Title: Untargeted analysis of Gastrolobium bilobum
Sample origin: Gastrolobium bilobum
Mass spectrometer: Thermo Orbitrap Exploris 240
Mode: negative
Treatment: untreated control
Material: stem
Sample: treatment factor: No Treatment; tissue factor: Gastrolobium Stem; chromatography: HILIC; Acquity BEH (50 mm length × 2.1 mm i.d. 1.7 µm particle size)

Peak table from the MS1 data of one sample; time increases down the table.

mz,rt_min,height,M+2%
223.909,1.79,6.2e4,-
68.996,1.79,2.2e5,-
192.929,1.79,8.3e4,-
346.978,1.79,5.5e4,-
162.978,1.79,4.8e4,-
224.803,1.79,1.8e5,-
145.087,1.79,1.4e5,-
182.978,1.79,8.4e4,-
235.954,1.79,7.5e4,-
250.982,1.79,6.0e4,-
187.098,1.79,4.9e5,-
138.860,1.79,1.8e5,-
253.069,1.79,9.8e4,-
386.841,1.79,5.2e4,-
235.926,1.80,3.0e5,-
129.976,1.80,2.1e5,-
146.966,1.80,1.5e5,-
356.099,1.80,1.5e5,-
343.104,1.80,6.9e4,-
146.939,1.80,3.0e5,-
208.935,1.80,2.5e5,-
391.125,1.80,1.1e5,-
245.984,1.80,8.3e4,-
389.111,1.80,7.3e4,-
187.038,1.80,5.2e5,-
151.061,1.80,4.3e5,-
265.054,1.80,1.4e5,-
189.035,1.80,1.4e5,-
160.062,1.80,8.8e4,-
104.954,1.80,6.7e4,-
102.949,1.80,6.0e4,-
197.067,1.80,5.4e5,-
194.906,1.80,1.8e5,-
210.932,1.80,1.2e5,-
285.909,1.80,8.3e4,-
175.061,1.80,5.0e4,-
136.910,1.80,5.0e4,-
443.120,1.81,3.0e5,-
264.934,1.81,2.8e5,-
410.865,1.81,1.7e5,-
232.764,1.81,9.4e4,-
234.761,1.81,6.7e4,-
273.891,1.81,5.2e4,-
400.836,1.81,4.7e4,-
220.083,1.81,2.9e5,-
533.151,1.81,2.5e5,-
384.072,1.81,8.7e4,-
335.891,1.81,6.7e4,-
283.078,1.81,5.9e5,-
334.076,1.81,4.4e5,-
173.957,1.81,6.9e4,-
202.074,1.81,6.9e4,-
305.013,1.81,5.6e4,-
187.942,1.82,2.7e5,-
226.996,1.82,1.2e5,-
497.071,1.82,8.9e4,-
451.065,1.82,5.4e4,-
208.986,1.82,5.0e4,-
168.981,1.82,4.8e4,-
435.091,1.82,3.4e5,-
523.123,1.82,1.7e5,-
241.047,1.82,8.9e4,-
513.034,1.82,7.9e4,-
330.120,1.82,7.4e4,-
601.139,1.82,7.2e4,-
176.949,1.82,5.3e4,-
117.019,1.82,4.7e4,-
142.982,1.82,2.2e5,-
227.056,1.82,1.0e5,-
503.079,1.82,1.0e5,-
550.141,1.82,9.1e4,-
166.994,1.82,7.3e4,-
525.120,1.82,5.2e4,-
163.061,1.82,7.8e4,-
96.020,1.82,5.8e4,-
571.066,1.82,5.5e4,-
519.052,1.82,4.8e4,-
534.155,1.83,7.6e4,-
184.993,1.83,7.4e4,-
481.096,1.83,4.8e5,-
549.084,1.83,9.6e4,-
68.996,1.83,3.3e5,-
126.905,1.83,1.4e5,-
229.937,1.83,1.4e5,-
280.983,1.83,5.6e4,-
155.010,1.84,2.3e5,-
299.077,1.84,1.2e5,-
335.054,1.84,1.2e5,-
129.019,1.84,7.4e4,-
188.057,1.84,7.0e4,-
111.020,1.84,6.4e4,-
367.064,1.84,6.0e4,-
121.039,1.84,5.0e4,-
345.083,1.84,3.6e5,-
98.972,1.84,2.3e5,-
236.830,1.84,8.9e4,-
200.953,1.84,5.8e4,-
278.930,1.84,4.9e4,-
313.114,1.84,5.8e5,-
303.085,1.84,2.4e5,-
